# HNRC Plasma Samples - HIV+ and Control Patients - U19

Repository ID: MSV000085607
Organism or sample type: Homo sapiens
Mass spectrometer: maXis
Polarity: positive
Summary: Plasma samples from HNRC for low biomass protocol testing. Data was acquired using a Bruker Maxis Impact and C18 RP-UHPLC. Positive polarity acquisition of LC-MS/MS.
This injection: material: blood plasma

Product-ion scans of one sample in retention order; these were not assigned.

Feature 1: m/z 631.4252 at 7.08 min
317.1794 37
318.1832 8
335.1901 100
336.1932 20
337.1949 3
353.2006 81
354.2033 16
355.2060 2
371.2136 2
595.4051 3

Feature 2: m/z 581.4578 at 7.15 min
93.0698 10
131.0857 16
143.0863 20
145.1014 12
161.1314 20
163.1498 9
169.1013 11
175.1488 11
185.1345 14
187.1474 12
189.1662 11
199.1508 9
279.2318 12
341.2536 10
343.2616 10
359.1949 10
433.3057 11
453.3698 15
454.3801 9
545.4322 14
563.4424 15
581.4560 100

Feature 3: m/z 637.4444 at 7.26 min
317.2087 100
318.2125 21
319.2175 3
325.2148 5
341.2086 5
343.2247 25
344.2275 6

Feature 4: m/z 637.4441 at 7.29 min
317.2094 100
318.2125 19
319.2165 2
325.2151 3
341.2088 16
342.2126 4
343.2246 15
344.2280 4

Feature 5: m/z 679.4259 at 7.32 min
320.2579 3
341.1794 78
342.1829 18
343.1889 4
357.2032 2
359.1894 100
360.1942 22
361.1986 6
363.1867 2
369.1982 2
375.1848 3
377.2000 22
378.2032 4
379.2126 3

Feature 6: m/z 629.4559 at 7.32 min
93.0706 20
105.0690 27
117.0707 25
131.0855 38
135.1170 20
143.0852 30
157.1002 34
161.1329 22
169.1011 23
171.1175 33
173.1324 29
175.1501 47
187.1474 25
201.1652 22
203.1796 21
229.0992 29
303.2298 54
317.2079 22
327.2345 35
343.2259 31
359.1882 25
629.4550 100

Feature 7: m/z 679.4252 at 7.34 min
320.2540 2
341.1787 83
342.1824 16
343.1954 6
359.1897 100
360.1923 20
361.2035 17
362.2123 3
365.1799 3
369.1936 3
377.2010 17
378.2015 4
379.2159 9

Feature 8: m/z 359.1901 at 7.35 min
105.0023 5
110.9754 7
119.0870 3
123.0114 3
128.9856 4
135.1165 3
137.0261 3
146.9971 3
169.0173 4
191.0390 6
196.0405 4
207.0332 6
209.0493 9
225.0454 3
227.0584 4
247.0632 5
265.0744 4
341.1799 100
342.1800 15
343.1961 5
357.1746 3
359.1902 50

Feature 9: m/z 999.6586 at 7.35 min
341.1783 33
342.1815 4
343.1939 3
351.1835 3
359.1893 100
360.1927 22
361.2043 18
362.2090 3
365.1810 3
365.2085 3
369.1960 6
377.1995 32
378.2018 6
379.2166 15
380.2169 3
383.1899 3
661.4124 7
663.4262 5
677.4047 3
679.4237 11
680.4234 5
681.4366 6

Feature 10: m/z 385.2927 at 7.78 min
133.0638 4
324.3318 5
369.2132 12
373.2220 4
385.2933 100

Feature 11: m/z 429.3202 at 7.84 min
180.9979 5
312.2975 5
429.3186 100

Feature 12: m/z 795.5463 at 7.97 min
618.4784 3
795.5433 100

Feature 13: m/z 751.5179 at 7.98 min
437.1989 1
751.5178 100

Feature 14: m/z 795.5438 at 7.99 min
251.1220 3
795.5463 100

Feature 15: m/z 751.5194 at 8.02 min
751.4014 2
751.5177 100

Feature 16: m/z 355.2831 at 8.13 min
105.0703 4
117.0711 4
147.1131 5
151.1449 5
245.2308 4
317.1798 11
355.2810 100

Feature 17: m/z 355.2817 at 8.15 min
109.0994 5
317.1768 10
335.1933 9
355.2830 100

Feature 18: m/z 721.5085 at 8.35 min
718.4973 2
719.4567 3
721.5080 100

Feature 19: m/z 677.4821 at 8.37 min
676.5150 1
677.4820 100

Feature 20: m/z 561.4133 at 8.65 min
80.9476 5
545.4268 7
559.3986 56
561.4130 100

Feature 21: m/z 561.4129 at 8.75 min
95.0867 3
275.2024 2
337.2327 10
338.2367 7
339.2508 3
543.4067 3
559.3981 19
561.4135 100

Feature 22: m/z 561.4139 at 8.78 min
165.0931 3
335.1842 2
337.2343 4
339.2512 4
411.3408 2
501.2893 3
525.3606 4
543.4042 4
544.4076 2
559.3945 21
561.4143 100

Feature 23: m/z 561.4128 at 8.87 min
145.1013 1
281.1713 1
337.1728 1
337.2331 3
338.2464 1
339.2497 2
525.3291 1
543.4259 2
544.3989 1
558.3844 1
559.1329 4
559.3982 7
561.4136 100

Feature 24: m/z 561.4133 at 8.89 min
107.0844 1
109.1019 1
147.1158 1
165.0908 2
189.0036 1
281.1746 1
283.1851 2
337.2364 5
339.2511 2
383.1768 1
543.3973 2
544.4044 2
559.1302 14
559.3250 1
559.3979 5
561.4136 100

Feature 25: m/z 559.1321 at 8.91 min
81.0724 3
223.0649 4
224.0685 2
225.0396 2
225.0641 4
226.0475 2
281.0515 2
281.1732 7
283.1805 3
287.0089 3
299.0638 3
301.0590 4
302.0513 3
337.2390 3
339.2496 6
356.0714 2
357.0666 6
358.0711 2
373.1100 2
543.3989 2
557.3803 5
559.1311 100

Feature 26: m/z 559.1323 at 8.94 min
91.0583 4
151.1110 3
223.0643 3
224.0638 5
225.0433 4
226.0465 4
266.9989 4
281.1740 16
283.1814 6
285.0074 3
287.0053 6
288.0077 3
299.0619 6
300.0729 3
301.0597 4
339.2522 12
356.0698 7
357.0733 7
543.4008 4
557.3761 8
557.4484 5
559.1307 100

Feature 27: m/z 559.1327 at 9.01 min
80.9482 4
159.1203 3
189.1665 6
223.0616 6
247.1663 12
283.0445 3
339.2503 100
357.0771 6
543.4050 4
557.3765 8
557.4650 5
559.1315 55

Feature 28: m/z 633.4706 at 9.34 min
353.2383 7
517.3415 5
630.4249 5
631.4350 10
633.4697 100

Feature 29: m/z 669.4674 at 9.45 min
317.2071 9
373.2357 4
637.4452 10
667.4575 7
669.4724 100

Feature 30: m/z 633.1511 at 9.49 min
223.0647 6
224.0663 2
225.0593 3
226.0407 2
227.0399 1
266.9995 2
268.0021 2
285.0141 2
286.0079 1
287.0073 3
288.0106 1
299.0627 4
301.0626 4
355.0691 6
356.0703 5
357.0687 10
358.0653 2
359.0261 2
361.0293 2
373.1005 3
374.0927 1
633.1498 100
